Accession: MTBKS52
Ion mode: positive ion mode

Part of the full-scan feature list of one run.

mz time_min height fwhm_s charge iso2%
539.535 15.79 3.6e1 14 - -
589.549 15.79 3.3e1 5 - -
561.512 15.79 2.7e1 11 - -
401.287 15.79 2.4e1 10 - -
541.565 15.79 2.3e1 4 - -
508.489 15.80 4.3e1 17 - -
623.620 15.80 3.9e1 5 - -
537.516 15.80 3.2e1 12 - -
482.466 15.80 2.7e1 3 - -
101.510 15.80 2.4e1 4 - -
413.275 15.80 2.3e1 4 - -
587.525 15.80 1.9e1 5 - -
514.515 15.80 1.9e1 6 - -
681.680 15.80 1.4e1 4 - -
149.022 15.80 9.1e0 5 - -
494.103 15.80 8.1e0 4 - -
660.643 15.80 4.9e1 27 1 -
672.639 15.80 4.1e1 5 - -
494.460 15.80 3.2e1 6 - -
643.593 15.80 2.1e1 10 - -
533.484 15.80 2.1e1 12 - -
117.958 15.80 1.3e1 4 - -
602.567 15.81 5.5e1 5 - -
567.558 15.81 4.6e1 8 - -
666.683 15.81 3.2e1 4 - -
572.513 15.81 2.7e1 4 - -
472.491 15.81 1.3e1 5 - -
526.531 15.82 4.7e1 18 - -
603.557 15.82 3.6e1 7 - -
628.584 15.82 3.4e1 3 - -
652.664 15.82 3.1e1 7 - -
617.567 15.82 2.9e1 3 - -
547.511 15.82 2.2e1 6 - -
470.476 15.82 2.0e1 4 - -
565.550 15.83 4.4e1 9 - -
593.580 15.83 4.0e1 20 - -
633.612 15.83 3.1e1 5 - -
549.514 15.83 2.8e1 4 - -
509.483 15.83 2.1e1 4 - -
674.650 15.84 3.7e1 3 - -
